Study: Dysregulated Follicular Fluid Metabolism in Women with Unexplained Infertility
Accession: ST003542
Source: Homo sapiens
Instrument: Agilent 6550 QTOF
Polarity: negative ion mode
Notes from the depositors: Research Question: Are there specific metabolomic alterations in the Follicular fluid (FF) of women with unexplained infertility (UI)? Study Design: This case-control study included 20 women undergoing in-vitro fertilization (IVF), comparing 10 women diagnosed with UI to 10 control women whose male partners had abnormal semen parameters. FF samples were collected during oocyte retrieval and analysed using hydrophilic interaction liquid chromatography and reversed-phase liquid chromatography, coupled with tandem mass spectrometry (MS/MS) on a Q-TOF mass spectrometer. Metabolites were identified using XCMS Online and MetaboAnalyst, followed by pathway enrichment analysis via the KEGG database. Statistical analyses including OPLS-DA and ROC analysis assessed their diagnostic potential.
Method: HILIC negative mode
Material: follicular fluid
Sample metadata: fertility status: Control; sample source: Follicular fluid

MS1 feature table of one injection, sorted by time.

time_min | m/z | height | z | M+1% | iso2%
1.50 | 310.9208 | 4.7e2 | - | - | -
1.50 | 371.9800 | 4.1e2 | - | - | -
1.50 | 429.0188 | 3.9e2 | - | - | -
1.51 | 299.8270 | 9.8e2 | - | - | -
1.51 | 424.9446 | 9.7e2 | - | - | -
1.51 | 263.9109 | 9.0e2 | - | - | -
1.51 | 494.8950 | 8.9e2 | - | - | -
1.51 | 336.8759 | 7.6e2 | - | - | -
1.51 | 400.8529 | 7.5e2 | - | - | -
1.51 | 482.9020 | 7.1e2 | - | - | -
1.51 | 398.8535 | 6.3e2 | - | - | -
1.51 | 664.9568 | 6.0e2 | - | - | -
1.51 | 404.8904 | 5.6e2 | - | - | -
1.51 | 264.9909 | 5.4e2 | - | - | -
1.51 | 300.8337 | 4.2e2 | - | - | -
1.51 | 301.9502 | 4.0e2 | - | - | -
1.51 | 328.9325 | 3.5e2 | - | - | -
1.53 | 201.8322 | 9.7e2 | - | - | -
1.53 | 334.8792 | 8.6e2 | - | - | -
1.53 | 338.9215 | 8.4e2 | - | - | -
1.53 | 354.9380 | 5.3e2 | - | - | -
1.53 | 372.8367 | 4.5e2 | - | - | -
1.57 | 189.8687 | 5.8e2 | - | - | -
1.57 | 146.9386 | 4.1e2 | - | - | -
1.62 | 186.0549 | 9.4e2 | - | - | -
1.62 | 346.9927 | 6.6e2 | - | - | -
1.62 | 208.8424 | 5.0e2 | - | - | -
1.62 | 234.8686 | 4.3e2 | - | - | -
1.66 | 120.0122 | 5.4e2 | - | - | -
1.70 | 119.9145 | 5.6e2 | - | - | -
1.70 | 332.0142 | 4.4e2 | - | - | -
1.76 | 357.0473 | 9.4e2 | - | - | -
1.76 | 279.9223 | 9.2e2 | - | - | -
1.76 | 270.9089 | 9.1e2 | - | - | -
1.76 | 228.9886 | 6.2e2 | - | - | -
1.76 | 337.8837 | 5.9e2 | - | - | -
1.76 | 158.9536 | 5.9e2 | - | - | -
1.76 | 247.0382 | 5.4e2 | - | - | -
1.76 | 339.9236 | 5.3e2 | - | - | -
1.80 | 215.0247 | 8.7e2 | - | - | -
1.80 | 104.9262 | 2.9e2 | - | - | -
1.82 | 136.9110 | 5.4e2 | - | - | -
1.83 | 150.9474 | 5.8e2 | - | - | -
1.83 | 154.0978 | 5.6e2 | - | - | -
1.83 | 118.0508 | 4.7e2 | - | - | -
1.83 | 262.7848 | 4.5e2 | - | - | -
1.83 | 119.0332 | 3.6e2 | - | - | -
1.83 | 483.0178 | 3.4e2 | - | - | -
1.87 | 152.8831 | 6.8e2 | - | - | -
1.87 | 247.0417 | 6.5e2 | - | - | -
1.87 | 228.9619 | 5.9e2 | - | - | -
1.87 | 278.0585 | 5.0e2 | - | - | -
1.87 | 314.8747 | 4.2e2 | - | - | -
1.88 | 115.0020 | 7.1e2 | - | - | -
1.88 | 258.8167 | 5.3e2 | - | - | -
1.88 | 216.9270 | 5.3e2 | - | - | -
1.88 | 335.0689 | 2.8e2 | - | - | -
1.90 | 168.9471 | 7.1e2 | - | - | -
1.90 | 143.8866 | 7.0e2 | - | - | -
1.90 | 230.8461 | 6.5e2 | - | - | -
1.90 | 368.1354 | 6.2e2 | - | - | -
1.90 | 208.8665 | 5.7e2 | - | - | -
1.90 | 146.9619 | 4.0e2 | - | - | -
1.90 | 176.0441 | 3.2e2 | - | - | -
1.92 | 362.0419 | 8.1e2 | - | - | -
1.92 | 217.8527 | 8.0e2 | - | - | -
1.92 | 184.9498 | 7.9e2 | - | - | -
1.92 | 140.9168 | 7.8e2 | - | - | -
1.92 | 207.9302 | 7.8e2 | - | - | -
1.92 | 151.9178 | 4.0e2 | - | - | -
1.97 | 336.0631 | 7.9e2 | - | - | -
1.97 | 121.0288 | 5.9e2 | - | - | -
1.97 | 225.9032 | 4.6e2 | - | - | -
1.97 | 556.1218 | 3.9e2 | - | - | -
1.97 | 116.9947 | 3.8e2 | - | - | -
2.01 | 143.8644 | 8.3e2 | - | - | -
2.01 | 554.0266 | 7.8e2 | - | - | -
2.01 | 552.0257 | 7.7e2 | - | - | -
2.01 | 779.2895 | 7.6e2 | - | - | -
2.01 | 616.2496 | 7.3e2 | - | - | -
2.01 | 432.0677 | 4.8e2 | - | - | -
2.01 | 188.8567 | 4.1e2 | - | - | -
2.01 | 126.9029 | 3.4e2 | - | - | -
2.03 | 452.0788 | 8.5e2 | - | - | -
2.03 | 757.3091 | 8.2e2 | - | - | -
2.03 | 159.8764 | 6.7e2 | - | - | -
2.03 | 183.8780 | 6.0e2 | - | - | -
2.03 | 288.1191 | 5.5e2 | - | - | -
2.03 | 467.0364 | 5.2e2 | - | - | -
2.03 | 454.0763 | 3.8e2 | - | - | -
2.03 | 335.9286 | 3.0e2 | - | - | -
2.05 | 160.9969 | 9.5e2 | - | - | -
2.05 | 371.9065 | 4.1e2 | - | - | -
2.05 | 130.0476 | 4.0e2 | - | - | -
2.05 | 548.0085 | 3.9e2 | - | - | -
2.05 | 287.9141 | 3.8e2 | - | - | -
2.05 | 638.2304 | 3.3e2 | - | - | -
2.05 | 373.9033 | 3.3e2 | - | - | -
2.06 | 206.8668 | 7.6e2 | - | - | -
2.06 | 162.0180 | 7.3e2 | - | - | -
